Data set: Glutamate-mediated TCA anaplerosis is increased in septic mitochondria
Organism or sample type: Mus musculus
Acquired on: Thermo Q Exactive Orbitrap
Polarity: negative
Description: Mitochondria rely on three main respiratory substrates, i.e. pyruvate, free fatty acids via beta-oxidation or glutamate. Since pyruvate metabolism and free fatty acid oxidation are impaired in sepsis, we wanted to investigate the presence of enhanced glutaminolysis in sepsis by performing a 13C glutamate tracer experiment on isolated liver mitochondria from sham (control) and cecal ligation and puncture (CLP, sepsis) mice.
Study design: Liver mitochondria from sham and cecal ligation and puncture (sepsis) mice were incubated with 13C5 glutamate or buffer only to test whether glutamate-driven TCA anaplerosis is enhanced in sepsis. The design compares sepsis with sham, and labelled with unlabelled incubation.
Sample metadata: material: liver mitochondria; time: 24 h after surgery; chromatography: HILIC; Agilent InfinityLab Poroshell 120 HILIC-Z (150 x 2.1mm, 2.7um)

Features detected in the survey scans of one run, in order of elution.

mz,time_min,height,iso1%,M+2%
542.254,29.90,3.3e5,37,-
415.319,29.90,3.2e5,21,-
401.259,29.90,3.1e5,23,31
417.335,29.91,9.1e5,24,-
279.164,29.91,7.3e5,13,-
279.146,29.91,2.8e5,-,-
323.235,29.91,2.8e5,-,-
299.271,29.92,3.7e5,-,-
505.259,29.93,1.8e6,25,3
257.155,29.94,2.8e5,-,-
295.229,29.95,4.3e6,18,2
376.262,29.95,2.9e5,24,-
377.232,29.95,2.3e5,-,-
268.229,29.96,6.0e5,18,-
328.250,29.96,4.6e5,28,-
278.225,29.96,4.2e5,17,-
529.259,29.97,8.1e5,30,-
428.209,29.97,2.9e5,35,-
232.171,29.98,3.4e5,-,-
355.297,29.98,2.3e5,-,-
199.171,30.00,2.2e6,12,-
311.178,30.01,8.4e5,-,-
343.229,30.03,6.0e5,25,-
385.308,30.03,3.2e5,35,-
275.169,30.03,2.1e5,-,-
393.173,30.04,2.3e6,20,5
183.012,30.04,7.6e5,-,-
643.444,30.04,4.3e5,47,-
77.794,30.04,3.4e5,-,-
325.286,30.04,3.2e5,35,-
623.345,30.04,2.3e5,44,-
323.169,30.05,9.8e5,30,-
277.185,30.05,4.1e5,19,-
475.176,30.06,2.4e5,-,-
125.097,30.07,3.1e6,8,-
481.259,30.07,3.1e6,25,4
203.129,30.07,1.1e6,12,-
347.245,30.07,6.0e5,16,-
284.224,30.07,3.9e5,-,-
323.200,30.07,2.2e5,-,-
198.150,30.07,2.1e5,-,-
293.213,30.08,1.0e6,26,-
143.108,30.08,4.3e5,-,-
469.439,30.09,3.8e5,29,-
311.162,30.12,7.5e5,-,-
391.310,30.15,4.2e5,26,29
443.387,30.15,2.7e5,33,-
271.229,30.16,1.2e6,17,-
397.228,30.17,3.0e6,19,5
283.229,30.18,5.1e5,18,-
371.292,30.18,3.7e5,-,-
369.277,30.19,7.6e5,21,-
393.286,30.19,3.1e5,-,-
269.207,30.20,1.9e6,16,4
360.222,30.20,4.2e5,21,-
331.268,30.21,2.3e6,-,-
247.171,30.21,4.5e5,18,-
402.277,30.22,3.0e5,24,-
313.239,30.24,7.6e5,22,-
250.182,30.24,5.0e5,16,-
332.272,30.24,4.2e5,-,-
441.254,30.26,1.2e6,22,-
305.174,30.26,2.7e5,-,-
210.150,30.27,4.1e6,-,-
319.229,30.27,1.0e6,18,-
465.335,30.27,2.5e5,-,-
293.213,30.28,2.6e6,18,-
526.460,30.28,3.8e5,36,-
399.324,30.28,3.1e5,30,-
317.213,30.28,3.0e5,-,-
250.145,30.29,3.8e6,-,-
337.287,30.29,6.5e5,20,-
339.327,30.29,6.0e5,30,-
677.292,30.29,2.4e5,28,-
481.259,30.29,2.2e5,-,-
415.355,30.30,3.0e6,25,4
747.517,30.30,3.9e5,-,-
418.338,30.30,2.2e5,-,-
251.149,30.31,2.7e6,-,-
701.292,30.31,1.0e6,37,9
291.201,30.31,4.8e5,20,-
407.266,30.31,3.9e5,17,-
389.077,30.31,2.3e5,-,-
643.289,30.32,1.2e6,36,8
421.228,30.32,1.1e6,24,-
485.280,30.32,8.9e5,24,-
341.128,30.32,3.1e5,-,-
281.107,30.32,2.7e5,-,-
271.229,30.34,1.2e6,19,-
315.255,30.34,2.6e5,-,-
417.334,30.35,8.9e5,-,-
384.222,30.35,4.7e5,26,-
299.271,30.35,2.5e5,-,-
520.270,30.36,1.4e6,28,-
338.271,30.36,4.3e5,22,-
397.356,30.36,3.2e5,-,-
359.256,30.36,2.1e5,-,-
269.213,30.37,4.4e6,17,-
257.213,30.37,5.2e5,19,-
457.377,30.37,3.4e5,26,-
